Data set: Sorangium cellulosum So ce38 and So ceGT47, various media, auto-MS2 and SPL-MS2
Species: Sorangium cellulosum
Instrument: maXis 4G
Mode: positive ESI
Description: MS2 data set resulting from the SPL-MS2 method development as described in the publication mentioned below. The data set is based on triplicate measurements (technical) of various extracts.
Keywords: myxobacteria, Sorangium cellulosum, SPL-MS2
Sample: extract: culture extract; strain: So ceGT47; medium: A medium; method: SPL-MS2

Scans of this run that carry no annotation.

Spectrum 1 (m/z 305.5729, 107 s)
200.1100 <54>, 217.1338 <423>, 218.1368 <62>, 245.1288 <1000>, 246.1314 <238>, 255.1455 <53>, 287.1482 <76>, 294.1833 <105>

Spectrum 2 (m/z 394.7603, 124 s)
175.1193 <550>, 185.1654 <896>, 198.1231 <371>, 212.1048 <299>, 216.0987 <280>, 226.1179 <1000>, 230.1157 <414>, 233.1328 <285>, 239.1531 <378>, 240.1334 <767>, 241.0815 <529>, 258.1080 <398>, 286.1882 <674>, 303.2140 <667>, 309.1563 <292>, 323.1707 <409>, 323.8434 <518>, 327.1292 <375>, 327.1667 <276>, 344.1899 <274>, 355.1609 <495>, 379.2030 <529>, 379.6942 <685>, 380.1926 <360>, 388.2051 <337>

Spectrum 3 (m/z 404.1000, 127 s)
175.1201 <599>, 185.1659 <762>, 198.1251 <295>, 213.1564 <361>, 226.1200 <940>, 230.1130 <273>, 241.0831 <301>, 251.1112 <257>, 258.1090 <254>, 268.1407 <317>, 297.1656 <273>, 301.1602 <310>, 327.1296 <411>, 338.1799 <436>, 355.1623 <618>, 356.1516 <295>, 372.6833 <364>, 384.6932 <279>, 385.1864 <282>, 390.2097 <379>, 393.6989 <313>, 402.2086 <1000>

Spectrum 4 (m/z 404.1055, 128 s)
175.1192 <528>, 185.1652 <682>, 198.1239 <340>, 216.0982 <202>, 226.1187 <654>, 230.1136 <198>, 258.1093 <200>, 297.1670 <187>, 300.8267 <190>, 314.1924 <243>, 327.1304 <292>, 328.1155 <193>, 333.1776 <206>, 338.1806 <242>, 355.1613 <370>, 393.6943 <337>, 394.8947 <454>, 402.2085 <1000>

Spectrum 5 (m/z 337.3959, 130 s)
173.1287 <235>, 174.1335 <53>, 183.1126 <139>, 185.1646 <197>, 201.1243 <142>, 213.1566 <40>, 228.1714 <147>, 229.1700 <43>, 244.1312 <124>, 254.1897 <91>, 261.1557 <1000>, 262.1593 <104>, 282.1809 <87>, 315.6929 <58>, 333.1780 <119>

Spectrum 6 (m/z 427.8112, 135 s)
185.1648 <944>, 198.1243 <756>, 226.1185 <1000>, 230.1122 <379>, 355.1639 <419>, 356.8567 <590>, 357.1895 <412>, 368.2038 <507>, 369.8686 <387>, 373.6968 <362>, 402.7077 <540>, 403.8942 <417>, 404.2289 <475>, 418.2379 <874>, 418.9087 <583>, 420.2104 <427>

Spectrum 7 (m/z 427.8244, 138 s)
185.1657 <1000>, 198.1246 <494>, 213.1592 <567>, 226.1191 <661>, 246.1553 <717>, 327.9496 <544>, 340.2104 <494>, 355.1621 <450>, 356.8549 <961>, 364.6901 <433>, 368.2025 <628>, 393.2034 <472>, 402.2069 <455>, 404.2269 <928>, 408.2038 <500>, 418.2360 <661>

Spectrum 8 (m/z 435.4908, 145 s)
171.1132 <156>, 173.1281 <174>, 183.1500 <363>, 184.1538 <72>, 199.1088 <122>, 201.1224 <178>, 211.1441 <310>, 212.1430 <119>, 230.1498 <357>, 240.1341 <69>, 246.1444 <259>, 247.1506 <58>, 255.1760 <354>, 281.1860 <70>, 309.1913 <64>, 312.6905 <69>, 326.1718 <195>, 326.6865 <144>, 327.2021 <381>, 328.2047 <95>, 335.1997 <386>, 335.6997 <176>, 336.2008 <64>, 337.1880 <60>, 339.2393 <85>, 343.1974 <1000>, 344.1998 <212>, 355.1978 <90>, 362.6967 <81>, 363.2153 <62>, 367.2016 <59>, 406.2431 <63>, 412.2900 <58>, 422.2692 <63>, 424.2148 <63>, 424.2559 <93>

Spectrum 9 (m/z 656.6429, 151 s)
185.1649 <440>, 212.1019 <120>, 213.1594 <432>, 214.1169 <92>, 214.1645 <106>, 227.1037 <114>, 255.1444 <184>, 272.1722 <182>, 307.0940 <104>, 327.2009 <381>, 341.1437 <130>, 375.8795 <120>, 376.2133 <171>, 384.9688 <89>, 395.2314 <121>, 412.2179 <149>, 412.7200 <147>, 416.2253 <332>, 437.9030 <122>, 466.7690 <178>, 484.7266 <121>, 493.2377 <1000>, 493.7385 <597>, 494.2396 <216>, 524.2310 <143>, 527.7732 <92>, 533.2312 <115>, 533.7318 <97>, 541.2512 <117>, 541.7484 <150>, 544.2844 <228>, 550.2581 <835>, 550.7607 <391>, 551.2604 <167>, 580.6569 <87>, 648.3248 <95>

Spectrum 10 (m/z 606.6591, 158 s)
345.1974 <51>, 345.7041 <56>, 357.2219 <103>, 371.2296 <58>, 380.1953 <50>, 396.1985 <50>, 400.2657 <136>, 405.7269 <58>, 407.8848 <56>, 419.2178 <62>, 426.2439 <63>, 455.7653 <60>, 460.2312 <56>, 474.2385 <95>, 497.2525 <52>, 504.7388 <89>, 506.2254 <52>, 521.7887 <75>, 522.2899 <68>, 524.1937 <172>, 527.2910 <87>, 528.2920 <62>, 548.3063 <71>, 548.7977 <120>, 549.2993 <107>, 549.7398 <57>, 550.2468 <55>, 557.3080 <1000>, 557.8099 <398>, 558.3129 <157>, 561.7585 <92>, 562.2568 <73>, 562.7565 <62>, 587.3286 <79>, 597.7679 <160>, 598.2695 <66>

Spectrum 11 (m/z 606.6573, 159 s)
254.1247 <121>, 327.6744 <92>, 348.1958 <106>, 357.2220 <150>, 360.1968 <99>, 371.2278 <92>, 395.2060 <108>, 400.2671 <119>, 405.7268 <104>, 405.9817 <162>, 411.2087 <97>, 416.8840 <149>, 417.2141 <99>, 447.2273 <88>, 460.2332 <105>, 474.2410 <211>, 475.2763 <108>, 492.9069 <86>, 504.7388 <104>, 505.2394 <91>, 522.2869 <123>, 524.1913 <168>, 527.2930 <142>, 535.2977 <93>, 548.3069 <95>, 548.8105 <143>, 549.7415 <86>, 557.3080 <1000>, 557.8085 <641>, 558.3095 <232>, 558.8094 <127>, 562.7549 <140>, 563.2513 <116>, 597.2751 <90>, 597.7711 <213>, 598.2709 <102>

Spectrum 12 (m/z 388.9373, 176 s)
166.0603 <134>, 167.0631 <48>, 207.1243 <271>, 219.1499 <335>, 220.1524 <56>, 228.1117 <105>, 235.1188 <1000>, 236.1224 <185>, 273.1339 <511>, 274.1381 <73>, 283.1152 <51>, 296.1247 <170>, 301.1304 <307>, 302.1326 <91>, 305.1685 <75>, 319.1411 <57>, 329.1247 <92>, 331.6688 <59>, 334.1868 <66>, 346.6857 <86>, 346.9393 <62>, 350.2175 <48>, 365.8581 <51>
